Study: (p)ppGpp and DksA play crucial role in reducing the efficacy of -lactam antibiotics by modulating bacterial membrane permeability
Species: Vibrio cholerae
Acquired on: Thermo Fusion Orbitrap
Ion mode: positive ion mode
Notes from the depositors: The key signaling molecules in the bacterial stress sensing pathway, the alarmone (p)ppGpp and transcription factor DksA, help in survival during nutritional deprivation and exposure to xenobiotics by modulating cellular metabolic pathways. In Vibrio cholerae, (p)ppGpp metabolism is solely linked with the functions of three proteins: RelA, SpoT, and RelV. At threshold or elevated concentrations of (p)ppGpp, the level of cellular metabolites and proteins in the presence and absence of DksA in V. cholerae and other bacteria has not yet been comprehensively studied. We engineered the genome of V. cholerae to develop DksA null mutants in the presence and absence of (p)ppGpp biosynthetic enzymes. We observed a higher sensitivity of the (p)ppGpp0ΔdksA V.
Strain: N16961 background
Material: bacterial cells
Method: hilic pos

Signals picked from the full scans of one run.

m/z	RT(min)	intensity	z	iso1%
119.0353	3.58	2.1e4	-	-
203.0811	3.58	2.0e4	-	-
865.1874	3.58	1.4e4	-	-
780.9486	3.58	1.3e4	-	-
750.0086	3.58	1.1e4	-	-
292.0672	3.58	1.0e4	-	-
354.2258	3.58	9.6e3	-	-
727.9874	3.58	8.6e3	-	-
367.0562	3.58	8.2e3	-	-
307.0947	3.58	8.2e3	-	-
617.1931	3.58	7.6e3	-	-
269.1294	3.58	7.4e3	-	-
293.0284	3.58	7.2e3	-	-
843.2054	3.58	6.5e3	-	-
597.1066	3.60	6.0e4	1	35
919.1355	3.60	4.8e4	-	-
313.1254	3.60	3.4e4	-	-
651.0365	3.60	3.1e4	-	-
535.1532	3.60	2.8e4	-	-
573.1091	3.60	2.7e4	1	25
381.9798	3.60	2.2e4	-	-
723.9931	3.60	2.1e4	-	-
725.9906	3.60	1.9e4	-	-
485.2576	3.60	1.7e4	-	-
590.1354	3.60	1.5e4	-	-
676.0760	3.60	1.5e4	-	-
800.9169	3.60	1.4e4	-	-
262.0336	3.60	1.3e4	-	-
384.9718	3.60	1.1e4	-	-
310.0395	3.60	9.9e3	-	-
311.0466	3.60	6.8e3	-	-
266.0884	3.63	3.6e4	-	-
322.0548	3.63	2.9e4	-	-
993.0678	3.63	1.6e4	1	48
328.1380	3.63	1.3e4	-	-
881.1614	3.63	1.3e4	-	-
902.1663	3.63	8.1e3	-	-
136.9476	3.63	5.8e3	-	-
385.3425	3.66	2.4e4	1	29
137.0267	3.66	1.8e4	-	-
279.0840	3.66	1.2e4	-	-
534.1692	3.66	1.2e4	-	-
404.9559	3.66	6.3e3	-	-
343.1725	3.66	5.6e3	-	-
233.1496	3.69	3.8e4	-	-
800.1068	3.69	2.4e4	-	-
802.1042	3.69	1.1e4	-	-
536.1852	3.69	8.4e3	-	-
166.0724	3.69	8.3e3	-	-
856.8794	3.69	7.0e3	-	-
442.1194	3.72	2.4e4	-	-
216.1594	3.72	8.6e3	-	-
574.1410	3.72	7.4e3	-	-
429.9775	3.72	6.9e3	-	-
532.0259	3.75	1.7e4	-	-
605.9586	3.75	1.7e4	-	-
607.9562	3.75	1.4e4	-	-
589.9851	3.75	9.9e3	-	-
662.7302	3.75	8.8e3	-	-
606.7693	3.75	8.3e3	-	-
440.9327	3.75	7.9e3	-	-
356.3524	3.75	6.3e3	-	-
588.7977	3.78	9.8e3	-	-
678.7042	3.78	9.3e3	-	-
664.7274	3.78	7.3e3	-	-
298.1147	3.81	3.6e4	-	-
336.0706	3.81	1.7e4	-	-
314.0916	3.81	1.0e4	-	-
758.2217	3.81	9.1e3	-	-
364.8969	3.81	6.4e3	-	-
258.1700	3.84	5.4e4	1	16
154.0836	3.84	2.1e4	-	-
563.6702	3.84	8.5e3	-	-
292.9939	3.84	7.5e3	-	-
129.1023	3.84	6.7e3	-	-
472.9534	3.84	6.4e3	-	-
341.0621	3.87	6.4e4	1	15
303.1062	3.87	5.3e4	1	10
183.0625	3.87	4.8e4	-	-
153.0538	3.87	4.8e4	-	-
397.8336	3.87	2.1e4	-	-
219.0027	3.87	1.3e4	-	-
339.8751	3.87	1.2e4	-	-
399.8309	3.87	1.0e4	-	-
488.9274	3.87	1.0e4	-	-
257.9427	3.87	7.9e3	-	-
290.1711	3.87	7.4e3	-	-
344.0159	3.87	6.8e3	-	-
140.0568	3.87	6.7e3	-	-
114.0663	3.87	6.3e3	-	-
166.0360	3.87	6.2e3	-	-
489.7379	3.87	6.0e3	-	-
474.9507	3.87	5.9e3	-	-
210.1098	3.90	3.8e4	-	-
168.0516	3.90	3.6e4	-	-
155.0676	3.90	3.0e4	-	-
191.0096	3.90	2.9e4	-	-
413.8076	3.90	2.8e4	-	-
411.8104	3.90	2.5e4	-	-
211.9945	3.90	2.4e4	-	-
184.0466	3.90	2.0e4	-	-
325.0881	3.90	2.0e4	-	-
395.8364	3.90	1.6e4	-	-
153.0408	3.90	1.6e4	-	-
415.8049	3.90	1.5e4	-	-
210.0622	3.90	1.3e4	-	-
156.0516	3.90	1.3e4	-	-
181.0469	3.90	1.1e4	-	-
308.0580	3.90	1.0e4	-	-
379.9926	3.90	1.0e4	-	-
547.6962	3.90	9.2e3	-	-
487.7405	3.90	8.2e3	-	-
490.9246	3.90	8.1e3	-	-
457.1096	3.90	8.0e3	-	-
471.7664	3.90	6.9e3	-	-
263.9452	3.90	6.7e3	-	-
247.9712	3.90	6.6e3	-	-
637.6027	3.90	6.1e3	-	-
200.1839	3.90	6.1e3	-	-
153.1274	3.90	5.8e3	-	-
236.1571	3.90	5.7e3	-	-
549.6936	3.90	5.6e3	-	-
182.0785	3.93	1.7e4	-	-
248.0181	3.93	1.6e4	-	-
337.8778	3.93	1.4e4	-	-
229.9666	3.93	1.3e4	-	-
269.0994	3.93	1.2e4	-	-
545.6989	3.93	1.1e4	-	-
561.6728	3.93	9.4e3	-	-
167.0676	3.93	8.9e3	-	-
197.1145	3.93	8.2e3	-	-
246.1449	3.93	7.2e3	-	-
543.7016	3.93	7.2e3	-	-
205.0859	3.93	5.7e3	-	-
342.0868	3.96	8.6e3	-	-
685.2035	3.96	7.7e3	-	-
485.7431	3.96	6.7e3	-	-
139.0696	3.96	6.1e3	-	-
635.6058	3.96	5.9e3	-	-
357.2402	3.96	5.8e3	-	-
123.0917	3.96	5.7e3	-	-
469.7690	3.96	5.7e3	-	-
417.9485	3.96	5.7e3	-	-
290.0860	3.99	1.2e4	-	-
289.2374	3.99	6.5e3	-	-
83.0605	4.02	2.8e4	-	-
838.6435	4.02	1.4e4	-	-
144.0768	4.02	1.2e4	-	-
413.2171	4.02	9.2e3	-	-
883.4601	4.02	8.2e3	-	-
141.9128	4.02	6.9e3	-	-
353.2224	4.05	3.0e4	-	-
564.3380	4.05	1.1e4	-	-
254.9668	4.05	7.1e3	-	-
360.2129	4.05	7.1e3	-	-
664.4576	4.05	6.7e3	-	-
322.1803	4.05	5.9e3	-	-
308.2432	4.08	3.4e4	-	-
287.7798	4.08	2.9e4	-	-
188.8252	4.08	2.4e4	-	-
378.6753	4.08	1.4e4	-	-
817.7139	4.08	1.2e4	-	-
880.5022	4.08	1.1e4	-	-
864.5280	4.08	1.0e4	-	-
836.6461	4.08	9.7e3	-	-
320.2877	4.08	9.6e3	-	-
822.6692	4.08	8.9e3	-	-
419.6711	4.08	8.8e3	-	-
368.2415	4.08	8.2e3	-	-
862.5309	4.08	7.8e3	-	-
334.3034	4.08	7.7e3	-	-
908.3841	4.08	7.5e3	-	-
148.0605	4.08	7.4e3	-	-
221.1384	4.08	7.2e3	-	-
799.7429	4.08	7.2e3	-	-
300.1377	4.08	7.1e3	-	-
924.3579	4.08	6.8e3	-	-
86.0602	4.08	6.8e3	-	-
454.2930	4.08	5.9e3	-	-
139.9147	4.11	3.8e4	-	-
82.0527	4.11	2.2e4	-	-
437.6423	4.11	1.6e4	-	-
248.7813	4.11	1.5e4	-	-
819.7109	4.11	1.4e4	-	-
215.1254	4.11	1.2e4	-	-
861.5698	4.11	1.1e4	-	-
843.5987	4.11	1.0e4	-	-
866.5253	4.11	1.0e4	-	-
824.6667	4.11	1.0e4	-	-
777.8523	4.11	9.5e3	-	-
903.4289	4.11	9.5e3	-	-
885.4575	4.11	9.4e3	-	-
863.5673	4.11	9.0e3	-	-
81.0449	4.11	8.5e3	-	-
882.4994	4.11	8.4e3	-	-
376.6781	4.11	8.2e3	-	-
803.7371	4.11	7.7e3	-	-
773.8583	4.11	7.3e3	-	-
323.0390	4.11	7.0e3	-	-
884.4967	4.11	6.9e3	-	-
929.3136	4.11	6.4e3	-	-
389.0951	4.11	6.2e3	-	-
556.4911	4.11	5.8e3	-	-
338.6880	4.13	4.8e4	-	-
244.7869	4.13	3.5e4	-	-
412.6206	4.13	3.3e4	-	-
136.0216	4.13	2.1e4	-	-
347.7357	4.13	1.9e4	-	-
414.6180	4.13	1.8e4	-	-
194.1387	4.13	1.6e4	-	-
840.6405	4.13	1.3e4	-	-
528.5377	4.13	1.2e4	-	-
859.5726	4.13	1.1e4	-	-
857.5756	4.13	9.9e3	-	-
845.5958	4.13	9.4e3	-	-
172.8514	4.13	8.7e3	-	-
340.0074	4.13	8.2e3	-	-
906.3867	4.13	8.1e3	-	-
847.5931	4.13	7.2e3	-	-
260.0878	4.13	7.1e3	-	-
800.7790	4.13	6.8e3	-	-
611.1848	4.13	6.7e3	-	-
922.3604	4.13	6.2e3	-	-
190.8233	4.13	5.9e3	-	-
331.7619	4.13	5.7e3	-	-
260.7609	4.16	7.2e4	-	-
123.0792	4.16	4.9e4	-	-
246.7840	4.16	3.6e4	-	-
318.7195	4.16	3.3e4	-	-
213.8472	4.16	2.3e4	-	-
361.7124	4.16	1.9e4	-	-
266.0748	4.16	1.6e4	-	-
452.6078	4.16	1.5e4	-	-
309.2272	4.16	1.0e4	-	-
283.2245	4.16	8.3e3	-	-
841.6017	4.16	8.0e3	-	-
820.6724	4.16	7.6e3	-	-
868.5225	4.16	7.2e3	-	-
280.0331	4.16	6.9e3	-	-
262.1802	4.16	6.5e3	-	-
813.7196	4.16	6.4e3	-	-
878.5049	4.16	6.1e3	-	-
826.6639	4.16	5.8e3	-	-
780.8108	4.16	5.7e3	-	-
512.1739	4.16	5.6e3	-	-
910.3811	4.16	5.5e3	-	-
264.7554	4.19	3.6e4	-	-
367.2381	4.19	2.9e4	-	-
487.1784	4.19	1.8e4	-	-
206.0668	4.19	1.7e4	-	-
355.9813	4.19	1.5e4	-	-
796.7845	4.19	1.1e4	-	-
798.7818	4.19	1.0e4	-	-
286.1762	4.19	1.0e4	-	-
247.0939	4.19	9.9e3	-	-
215.8446	4.19	9.6e3	-	-
257.0744	4.19	8.1e3	-	-
256.2635	4.19	7.2e3	-	-
268.8783	4.19	7.0e3	-	-
298.7258	4.19	5.8e3	-	-
101.0962	4.19	5.7e3	-	-
382.6700	4.19	5.6e3	-	-
334.6934	4.22	4.7e4	-	-
96.9219	4.22	2.7e4	-	-
297.2173	4.22	1.1e4	-	-
511.5748	4.22	1.1e4	-	-
775.8552	4.22	1.1e4	-	-
502.2437	4.22	9.8e3	-	-
423.6656	4.22	9.0e3	-	-
194.9456	4.22	8.7e3	-	-
474.5739	4.22	8.4e3	-	-
291.7747	4.22	7.9e3	-	-
427.3783	4.22	6.7e3	-	-
927.3165	4.22	6.6e3	-	-
232.9016	4.22	6.0e3	-	-
357.9787	4.22	5.7e3	-	-
146.0812	4.22	5.6e3	-	-
306.8342	4.22	5.6e3	-	-
259.1038	4.22	5.5e3	-	-
197.8733	4.22	5.5e3	-	-
242.0772	4.25	2.3e4	-	-
354.2851	4.25	1.2e4	-	-
513.5722	4.25	9.8e3	-	-
901.4315	4.25	9.7e3	-	-
429.9140	4.25	9.5e3	-	-
448.2543	4.25	8.7e3	-	-
842.6376	4.25	8.5e3	-	-
887.4548	4.25	8.4e3	-	-
268.8314	4.25	7.6e3	-	-
587.5049	4.25	6.8e3	-	-
505.8438	4.25	6.7e3	-	-
302.1459	4.25	5.8e3	-	-
869.4833	4.25	5.6e3	-	-
522.5974	4.25	5.5e3	-	-
396.6466	4.28	3.1e4	-	-
472.5765	4.28	2.0e4	-	-
305.2687	4.28	1.9e4	-	-
421.6683	4.28	1.5e4	-	-
398.6440	4.28	1.4e4	-	-
170.8544	4.28	1.4e4	-	-
271.8059	4.28	1.3e4	-	-
610.1843	4.28	1.3e4	-	-
815.7168	4.28	1.2e4	-	-
306.2639	4.28	9.2e3	-	-
801.7399	4.28	8.9e3	-	-
468.5819	4.31	3.3e4	-	-
408.6261	4.31	2.1e4	-	-
188.0684	4.31	1.7e4	-	-
681.4836	4.31	1.5e4	-	-
454.6052	4.31	1.4e4	-	-
172.0944	4.31	1.1e4	-	-
304.7427	4.31	1.0e4	-	-
302.7457	4.31	9.1e3	-	-
889.4520	4.31	6.7e3	-	-
676.4029	4.31	6.5e3	-	-
904.3898	4.31	5.5e3	-	-
322.7140	4.34	2.9e4	-	-
345.7385	4.34	1.5e4	-	-
98.9189	4.34	1.1e4	-	-
148.0969	4.34	1.0e4	-	-
306.7400	4.34	6.2e3	-	-
600.4727	4.34	6.0e3	-	-
336.6907	4.37	7.3e4	-	-
320.7167	4.37	4.7e4	-	-
186.8283	4.37	4.0e4	-	-
394.6493	4.37	3.7e4	-	-
484.5559	4.37	2.6e4	-	-
277.0619	4.37	2.5e4	-	-
340.6855	4.37	2.1e4	-	-
392.6520	4.37	1.8e4	-	-
252.1887	4.37	1.5e4	-	-
466.5846	4.37	1.5e4	-	-
315.0178	4.37	1.2e4	-	-
324.7114	4.37	1.0e4	-	-
435.6451	4.37	8.9e3	-	-
450.6107	4.37	8.8e3	-	-
284.8054	4.37	6.1e3	-	-
130.0863	4.37	5.8e3	-	-
114.8939	4.40	6.3e4	-	-
239.1060	4.40	4.4e4	-	-
486.5531	4.40	2.8e4	-	-
116.8910	4.40	2.6e4	-	-
363.7097	4.40	2.4e4	-	-
536.1655	4.40	1.7e4	-	-
488.5506	4.40	1.6e4	-	-
542.5144	4.40	1.6e4	-	-
263.1391	4.40	1.5e4	-	-
546.5090	4.40	1.5e4	-	-
562.4831	4.40	1.2e4	-	-
273.8031	4.40	1.0e4	-	-
252.1806	4.40	9.6e3	-	-
794.7873	4.40	8.8e3	-	-
349.7332	4.40	8.8e3	-	-
266.7531	4.40	8.4e3	-	-
821.7083	4.40	8.3e3	-	-
548.5066	4.40	8.1e3	-	-
480.2804	4.40	7.8e3	-	-
738.5280	4.40	6.1e3	-	-
622.4390	4.40	5.8e3	-	-
416.6154	4.40	5.6e3	-	-
678.4002	4.40	5.5e3	-	-
202.1438	4.43	2.8e4	-	-
560.4858	4.43	1.7e4	-	-
558.4885	4.43	1.4e4	-	-
482.5586	4.43	1.3e4	-	-
497.5982	4.43	1.2e4	-	-
380.6725	4.43	1.1e4	-	-
456.6025	4.43	9.6e3	-	-
282.2792	4.43	7.8e3	-	-
571.5309	4.43	7.2e3	-	-
602.4705	4.43	6.7e3	-	-
293.1748	4.43	6.2e3	-	-
556.2753	4.43	6.2e3	-	-
555.5568	4.43	6.0e3	-	-
298.0969	4.43	5.9e3	-	-
394.3469	4.43	5.8e3	-	-
402.2124	4.46	2.2e4	-	-
365.7072	4.46	1.1e4	-	-
439.6397	4.46	1.1e4	-	-
636.4157	4.46	1.1e4	-	-
530.5350	4.46	7.5e3	-	-
632.4210	4.46	7.1e3	-	-
674.3719	4.46	6.5e3	-	-
540.5174	4.46	6.1e3	-	-
764.3489	4.46	5.9e3	-	-
189.8900	4.46	5.6e3	-	-
289.7771	4.49	2.2e4	-	-
544.5118	4.49	2.1e4	-	-
634.4182	4.49	1.1e4	-	-
116.0166	4.49	9.9e3	-	-
692.3769	4.49	8.8e3	-	-
490.5480	4.49	8.2e3	-	-
696.3713	4.49	6.3e3	-	-
479.6270	4.49	6.3e3	-	-
136.1050	4.49	6.0e3	-	-
269.1608	4.49	5.8e3	-	-
289.2373	4.49	5.6e3	-	-
189.1234	4.52	1.4e4	-	-
620.4416	4.52	1.0e4	-	-
526.5405	4.52	9.4e3	-	-
